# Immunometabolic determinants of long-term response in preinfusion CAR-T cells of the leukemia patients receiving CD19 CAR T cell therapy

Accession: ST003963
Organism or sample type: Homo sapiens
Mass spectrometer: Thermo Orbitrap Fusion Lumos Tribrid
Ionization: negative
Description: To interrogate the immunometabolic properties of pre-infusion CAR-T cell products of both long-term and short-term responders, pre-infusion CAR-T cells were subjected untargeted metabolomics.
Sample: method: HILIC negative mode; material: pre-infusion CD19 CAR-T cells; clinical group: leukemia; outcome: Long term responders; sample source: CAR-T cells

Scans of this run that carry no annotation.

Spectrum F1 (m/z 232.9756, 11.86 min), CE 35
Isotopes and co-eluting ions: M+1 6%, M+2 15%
# mass, Relative intensity
59.0135, 1.000
127.8361, 0.011
154.9469, 0.136
167.9016, 0.010
172.9573, 0.047
188.9850, 0.085
196.9027, 0.011
214.9133, 0.351
232.9750, 0.013

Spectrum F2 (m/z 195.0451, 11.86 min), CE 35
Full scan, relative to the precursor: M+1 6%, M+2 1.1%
# mass, Relative intensity
78.9588, 0.269
88.0147, 0.361
88.0481, 0.328
89.0210, 0.740
89.0543, 0.129
96.9693, 0.349
112.0147, 0.432
113.0210, 1.000
114.0272, 0.746
195.0443, 0.232

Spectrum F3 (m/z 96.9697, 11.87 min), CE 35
# mass, Relative intensity
78.9587, 1.000
96.9692, 0.077

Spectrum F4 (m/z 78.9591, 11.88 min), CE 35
# mass, Relative intensity
50.7141, 0.071
62.9640, 0.052
78.9588, 1.000

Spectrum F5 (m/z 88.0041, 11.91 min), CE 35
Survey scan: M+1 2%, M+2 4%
# mass, Relative intensity
71.0658, 0.158
88.0036, 1.000

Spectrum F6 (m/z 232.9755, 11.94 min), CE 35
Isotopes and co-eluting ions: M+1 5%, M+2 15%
# mass, Relative intensity
59.0135, 1.000
76.9696, 0.024
78.9589, 0.012
144.9954, 0.017
154.9469, 0.168
172.9569, 0.062
188.9850, 0.077
196.9030, 0.017
214.9133, 0.547
232.9747, 0.015

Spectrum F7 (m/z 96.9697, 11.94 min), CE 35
# mass, Relative intensity
78.9587, 1.000
96.9692, 0.080

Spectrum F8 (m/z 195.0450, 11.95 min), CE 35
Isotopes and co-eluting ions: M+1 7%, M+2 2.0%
# mass, Relative intensity
78.9588, 0.230
88.0148, 0.327
88.0481, 0.379
89.0211, 0.568
89.0544, 0.158
96.9693, 0.281
112.0148, 0.359
113.0210, 1.000
114.0273, 0.846
195.0443, 0.213

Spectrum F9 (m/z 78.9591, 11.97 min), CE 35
# mass, Relative intensity
50.7146, 0.062
53.9213, 0.044
62.9638, 0.074
76.4257, 0.035
78.9587, 1.000

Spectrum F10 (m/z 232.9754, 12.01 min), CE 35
# mass, Relative intensity
59.0135, 0.926
76.9698, 0.024
154.9471, 0.250
172.9574, 0.096
188.9852, 0.072
196.9031, 0.014
214.9135, 1.000
232.9745, 0.015

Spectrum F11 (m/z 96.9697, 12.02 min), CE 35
# mass, Relative intensity
76.9697, 0.014
78.9587, 1.000
96.9692, 0.084

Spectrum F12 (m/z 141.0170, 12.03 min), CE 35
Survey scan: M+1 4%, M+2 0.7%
# mass, Relative intensity
59.0135, 1.000

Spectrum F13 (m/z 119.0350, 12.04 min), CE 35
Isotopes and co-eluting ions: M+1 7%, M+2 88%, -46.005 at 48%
# mass, Relative intensity
59.0135, 1.000

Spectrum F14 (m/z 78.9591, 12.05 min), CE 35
# mass, Relative intensity
50.8076, 0.033
52.5858, 0.031
59.2343, 0.036
59.2949, 0.038
60.0168, 0.049
62.1894, 0.032
62.9639, 0.038
63.3887, 0.033
70.7564, 0.031
78.9587, 1.000

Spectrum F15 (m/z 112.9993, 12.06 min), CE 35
# mass, Relative intensity
68.9954, 1.000
112.9989, 0.017

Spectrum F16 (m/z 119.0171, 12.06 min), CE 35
# mass, Relative intensity
59.0135, 1.000

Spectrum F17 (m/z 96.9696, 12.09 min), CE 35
# mass, Relative intensity
78.9587, 1.000
96.9692, 0.077

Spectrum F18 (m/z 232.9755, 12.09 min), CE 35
# mass, Relative intensity
59.0135, 0.434
76.9697, 0.038
154.9470, 0.221
172.9572, 0.078
188.9851, 0.033
196.9033, 0.017
214.9134, 1.000

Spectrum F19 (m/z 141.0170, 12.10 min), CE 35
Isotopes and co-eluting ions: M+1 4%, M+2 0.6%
# mass, Relative intensity
59.0135, 1.000

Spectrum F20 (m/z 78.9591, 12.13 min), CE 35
# mass, Relative intensity
50.2215, 0.051
50.7142, 0.074
52.8144, 0.044
55.8566, 0.042
60.4175, 0.038
62.8444, 0.048
62.9638, 0.057
69.9452, 0.046
78.9587, 1.000

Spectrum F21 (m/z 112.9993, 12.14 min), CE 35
# mass, Relative intensity
68.9954, 1.000
112.9988, 0.019

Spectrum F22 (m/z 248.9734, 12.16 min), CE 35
# mass, Relative intensity
59.0136, 0.056
73.0293, 0.042
78.9589, 0.050
146.1138, 0.053
178.9835, 0.057
248.9728, 1.000

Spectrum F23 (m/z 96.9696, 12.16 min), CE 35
# mass, Relative intensity
76.9698, 0.012
78.9587, 1.000
96.9692, 0.072

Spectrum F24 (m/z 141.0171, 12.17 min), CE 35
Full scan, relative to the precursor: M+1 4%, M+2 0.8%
# mass, Relative intensity
59.0135, 1.000

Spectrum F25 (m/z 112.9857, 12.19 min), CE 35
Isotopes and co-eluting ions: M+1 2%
# mass, Relative intensity
68.9954, 1.000
112.9852, 0.028

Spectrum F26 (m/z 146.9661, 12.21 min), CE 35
# mass, Relative intensity
59.0135, 0.067
60.9749, 0.015
61.9880, 1.000
76.9697, 0.080
85.0292, 0.029
87.0085, 0.023
94.9804, 0.041
119.0166, 0.021
129.0012, 0.020
144.9959, 0.049

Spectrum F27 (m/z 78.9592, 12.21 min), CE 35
# mass, Relative intensity
50.7145, 0.074
52.5660, 0.058
59.0372, 0.054
66.0063, 0.054
78.9588, 1.000

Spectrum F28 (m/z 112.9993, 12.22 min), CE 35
# mass, Relative intensity
68.9954, 1.000
112.9988, 0.011

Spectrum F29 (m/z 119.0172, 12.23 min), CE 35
# mass, Relative intensity
59.0135, 1.000

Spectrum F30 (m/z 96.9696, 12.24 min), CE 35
# mass, Relative intensity
76.9696, 0.016
78.9587, 1.000
96.9691, 0.079

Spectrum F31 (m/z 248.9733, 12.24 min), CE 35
# mass, Relative intensity
54.9367, 0.036
59.0135, 0.056
82.0858, 0.037
104.0054, 0.038
248.9728, 1.000

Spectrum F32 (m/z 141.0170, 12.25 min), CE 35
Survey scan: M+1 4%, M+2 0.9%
# mass, Relative intensity
59.0135, 1.000

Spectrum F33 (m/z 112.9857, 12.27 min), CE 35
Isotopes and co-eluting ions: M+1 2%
# mass, Relative intensity
68.9954, 1.000
112.9852, 0.031

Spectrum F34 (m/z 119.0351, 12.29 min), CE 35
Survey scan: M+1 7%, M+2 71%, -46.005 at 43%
# mass, Relative intensity
59.0135, 1.000

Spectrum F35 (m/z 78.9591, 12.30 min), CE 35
# mass, Relative intensity
50.7146, 0.105
51.8462, 0.054
52.4929, 0.042
54.0490, 0.054
56.7259, 0.044
61.4122, 0.045
62.5142, 0.046
62.9640, 0.045
78.9588, 1.000

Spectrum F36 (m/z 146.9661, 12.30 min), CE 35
# mass, Relative intensity
59.0136, 0.033
60.9750, 0.010
61.9881, 1.000
76.9698, 0.076
85.0293, 0.020
94.9803, 0.022
119.0168, 0.018
129.0010, 0.016
144.9959, 0.038

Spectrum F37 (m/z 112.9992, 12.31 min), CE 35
# mass, Relative intensity
68.9955, 1.000

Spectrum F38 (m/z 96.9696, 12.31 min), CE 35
# mass, Relative intensity
76.9696, 0.011
78.9586, 1.000
96.9691, 0.081

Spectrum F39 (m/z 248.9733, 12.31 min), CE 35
# mass, Relative intensity
126.9445, 0.030
161.1977, 0.031
178.9832, 0.051
239.2330, 0.033
248.9727, 1.000

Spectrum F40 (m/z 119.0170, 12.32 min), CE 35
# mass, Relative intensity
59.0135, 1.000

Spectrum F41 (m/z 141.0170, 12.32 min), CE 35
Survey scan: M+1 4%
# mass, Relative intensity
59.0135, 1.000

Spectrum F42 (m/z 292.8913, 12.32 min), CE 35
# mass, Relative intensity
136.0891, 0.056
192.1155, 0.053
193.1596, 0.091
214.9137, 0.343
220.1464, 0.271
221.1542, 0.598
232.9244, 0.460
236.1050, 0.371
274.8803, 1.000
292.8908, 0.148

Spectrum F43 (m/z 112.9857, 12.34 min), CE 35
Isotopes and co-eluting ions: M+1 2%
# mass, Relative intensity
68.9955, 1.000
112.9853, 0.030

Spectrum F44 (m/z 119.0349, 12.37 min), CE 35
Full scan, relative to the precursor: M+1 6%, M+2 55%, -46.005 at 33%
# mass, Relative intensity
59.0135, 1.000

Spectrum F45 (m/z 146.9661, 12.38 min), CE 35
# mass, Relative intensity
59.0135, 0.032
61.9880, 1.000
76.9697, 0.075
85.0292, 0.019
87.0084, 0.011
94.9803, 0.020
119.0170, 0.011
144.9958, 0.028

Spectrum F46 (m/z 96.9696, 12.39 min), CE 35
# mass, Relative intensity
76.9697, 0.021
78.9587, 1.000
96.9693, 0.079

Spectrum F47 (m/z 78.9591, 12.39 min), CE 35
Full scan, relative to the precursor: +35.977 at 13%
# mass, Relative intensity
54.1024, 0.068
58.0286, 0.057
64.0218, 0.064
74.4386, 0.061
78.9587, 1.000

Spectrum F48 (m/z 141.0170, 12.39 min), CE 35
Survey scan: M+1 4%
# mass, Relative intensity
59.0135, 1.000

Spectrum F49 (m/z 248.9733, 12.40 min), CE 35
# mass, Relative intensity
85.9967, 0.033
177.2012, 0.032
178.9833, 0.054
238.7505, 0.029
248.9728, 1.000

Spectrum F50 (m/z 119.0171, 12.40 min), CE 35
# mass, Relative intensity
59.0135, 1.000

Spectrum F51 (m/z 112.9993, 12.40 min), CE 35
# mass, Relative intensity
68.9954, 1.000
112.9988, 0.011

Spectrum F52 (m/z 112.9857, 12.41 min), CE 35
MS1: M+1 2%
# mass, Relative intensity
68.9954, 1.000
112.9852, 0.028

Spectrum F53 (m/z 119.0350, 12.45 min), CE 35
# mass, Relative intensity
59.0135, 1.000

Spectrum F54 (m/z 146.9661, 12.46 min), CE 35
# mass, Relative intensity
59.0135, 0.035
61.9880, 1.000
76.9697, 0.068
85.0292, 0.013
94.9805, 0.016
119.0165, 0.010
144.9957, 0.021

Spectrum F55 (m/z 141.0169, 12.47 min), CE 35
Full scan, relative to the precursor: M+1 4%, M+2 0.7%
# mass, Relative intensity
59.0135, 1.000

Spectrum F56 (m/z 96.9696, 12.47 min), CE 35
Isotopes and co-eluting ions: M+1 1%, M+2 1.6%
# mass, Relative intensity
76.9698, 0.013
78.9587, 1.000
96.9692, 0.073

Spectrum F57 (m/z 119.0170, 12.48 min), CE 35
# mass, Relative intensity
59.0134, 1.000

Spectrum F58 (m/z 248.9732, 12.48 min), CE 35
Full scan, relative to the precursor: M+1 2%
# mass, Relative intensity
61.9881, 0.044
73.9887, 0.026
178.9834, 0.035
190.1691, 0.028
205.2548, 0.025
248.9728, 1.000

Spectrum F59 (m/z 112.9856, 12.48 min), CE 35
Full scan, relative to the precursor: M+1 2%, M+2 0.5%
# mass, Relative intensity
68.9954, 1.000
112.9853, 0.032

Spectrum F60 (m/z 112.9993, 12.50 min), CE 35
# mass, Relative intensity
68.9954, 1.000

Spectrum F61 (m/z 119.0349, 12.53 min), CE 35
# mass, Relative intensity
59.0135, 1.000

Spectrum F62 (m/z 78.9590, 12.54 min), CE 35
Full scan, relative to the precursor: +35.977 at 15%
# mass, Relative intensity
60.4754, 0.068
65.7672, 0.064
72.6192, 0.092
78.9587, 1.000

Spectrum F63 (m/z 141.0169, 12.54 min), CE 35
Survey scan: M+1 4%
# mass, Relative intensity
59.0135, 1.000

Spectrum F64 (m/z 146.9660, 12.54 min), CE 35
# mass, Relative intensity
59.0135, 0.018
61.9880, 1.000
76.9697, 0.041
85.0294, 0.010
94.9803, 0.012
144.9959, 0.027

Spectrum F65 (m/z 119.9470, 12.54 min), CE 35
# mass, Relative intensity
59.0135, 1.000
60.0168, 0.268
61.9880, 0.038

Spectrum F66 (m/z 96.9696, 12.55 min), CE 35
# mass, Relative intensity
76.9699, 0.011
78.9587, 1.000
79.9570, 0.010
96.9692, 0.076

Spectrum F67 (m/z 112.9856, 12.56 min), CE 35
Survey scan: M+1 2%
# mass, Relative intensity
68.9954, 1.000
112.9852, 0.032

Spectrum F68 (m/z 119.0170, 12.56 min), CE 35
# mass, Relative intensity
59.0135, 1.000

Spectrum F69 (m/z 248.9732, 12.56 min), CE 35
# mass, Relative intensity
69.0133, 0.022
178.9837, 0.040
208.1423, 0.022
248.9727, 1.000

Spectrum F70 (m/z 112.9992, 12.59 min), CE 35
# mass, Relative intensity
68.9955, 1.000

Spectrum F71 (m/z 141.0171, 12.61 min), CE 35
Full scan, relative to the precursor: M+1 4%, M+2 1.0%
# mass, Relative intensity
59.0136, 1.000

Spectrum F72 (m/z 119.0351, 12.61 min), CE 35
# mass, Relative intensity
59.0135, 1.000

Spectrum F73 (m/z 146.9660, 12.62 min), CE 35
# mass, Relative intensity
57.9754, 0.015
59.0135, 0.013
61.9881, 1.000
76.9698, 0.031
85.0292, 0.014
144.9958, 0.022

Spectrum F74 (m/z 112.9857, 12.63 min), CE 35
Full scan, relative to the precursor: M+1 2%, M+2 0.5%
# mass, Relative intensity
68.9954, 1.000
112.9852, 0.032

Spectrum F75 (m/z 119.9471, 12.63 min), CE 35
# mass, Relative intensity
59.0135, 1.000
60.0168, 0.268
61.9880, 0.045

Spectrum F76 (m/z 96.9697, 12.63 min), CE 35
# mass, Relative intensity
76.9699, 0.015
78.9587, 1.000
96.9693, 0.076

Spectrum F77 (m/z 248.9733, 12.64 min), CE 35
# mass, Relative intensity
55.0585, 0.019
55.9948, 0.027
103.0430, 0.024
112.8540, 0.019
116.8792, 0.023
126.0129, 0.020
178.9833, 0.055
200.0005, 0.020
206.9781, 0.025
248.9727, 1.000

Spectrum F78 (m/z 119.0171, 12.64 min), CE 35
# mass, Relative intensity
59.0135, 1.000

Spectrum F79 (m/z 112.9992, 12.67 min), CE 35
# mass, Relative intensity
68.9955, 1.000

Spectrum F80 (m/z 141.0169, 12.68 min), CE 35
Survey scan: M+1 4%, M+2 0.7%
# mass, Relative intensity
59.0135, 1.000

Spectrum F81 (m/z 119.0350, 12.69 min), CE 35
# mass, Relative intensity
59.0135, 1.000

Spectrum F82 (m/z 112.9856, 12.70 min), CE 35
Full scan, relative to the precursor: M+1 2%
# mass, Relative intensity
68.9954, 1.000
112.9851, 0.032

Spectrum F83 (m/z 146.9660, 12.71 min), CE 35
# mass, Relative intensity
57.9754, 0.013
59.0135, 0.012
61.9880, 1.000
76.9697, 0.041
94.9802, 0.019
144.9957, 0.022

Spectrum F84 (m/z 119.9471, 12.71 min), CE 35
# mass, Relative intensity
59.0135, 1.000
60.0168, 0.261
61.9880, 0.042

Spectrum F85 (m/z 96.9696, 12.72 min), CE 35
# mass, Relative intensity
76.9698, 0.015
78.9587, 1.000
91.0922, 0.010
96.9692, 0.068

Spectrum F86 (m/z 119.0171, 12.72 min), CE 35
# mass, Relative intensity
59.0135, 1.000

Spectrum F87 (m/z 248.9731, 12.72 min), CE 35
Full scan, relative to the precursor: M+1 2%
# mass, Relative intensity
74.9393, 0.017
83.9630, 0.019
97.0306, 0.017
130.8557, 0.019
178.9836, 0.032
183.0220, 0.018
226.0376, 0.017
248.9727, 1.000

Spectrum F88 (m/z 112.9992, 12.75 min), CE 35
# mass, Relative intensity
68.9954, 1.000

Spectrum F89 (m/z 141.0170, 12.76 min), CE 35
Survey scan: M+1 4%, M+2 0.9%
# mass, Relative intensity
59.0136, 1.000

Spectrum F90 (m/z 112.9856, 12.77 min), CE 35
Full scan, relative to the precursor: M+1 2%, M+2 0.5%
# mass, Relative intensity
68.9954, 1.000
112.9852, 0.034

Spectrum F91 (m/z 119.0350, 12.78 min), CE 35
# mass, Relative intensity
59.0136, 1.000

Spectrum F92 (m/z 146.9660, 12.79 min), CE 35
# mass, Relative intensity
57.9753, 0.015
59.0135, 0.015
61.9880, 1.000
76.9698, 0.025
144.9957, 0.021

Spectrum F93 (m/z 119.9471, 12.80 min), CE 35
# mass, Relative intensity
59.0135, 1.000
60.0168, 0.265
61.9880, 0.051

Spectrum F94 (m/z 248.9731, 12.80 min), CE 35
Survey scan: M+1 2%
# mass, Relative intensity
89.1053, 0.020
197.7810, 0.019
216.0064, 0.021
248.9729, 1.000

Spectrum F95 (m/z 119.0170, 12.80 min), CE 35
# mass, Relative intensity
59.0135, 1.000

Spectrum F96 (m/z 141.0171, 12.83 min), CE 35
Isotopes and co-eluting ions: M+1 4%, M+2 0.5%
# mass, Relative intensity
59.0135, 1.000

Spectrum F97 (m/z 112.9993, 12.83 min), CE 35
# mass, Relative intensity
68.9955, 1.000

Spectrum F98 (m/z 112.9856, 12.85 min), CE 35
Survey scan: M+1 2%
# mass, Relative intensity
68.9954, 1.000
112.9852, 0.031

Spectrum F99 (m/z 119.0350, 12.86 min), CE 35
# mass, Relative intensity
59.0135, 1.000

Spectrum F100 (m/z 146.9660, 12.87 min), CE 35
# mass, Relative intensity
59.0134, 0.014
61.9880, 1.000
76.9697, 0.028
85.0290, 0.010
94.9802, 0.015
144.9958, 0.023
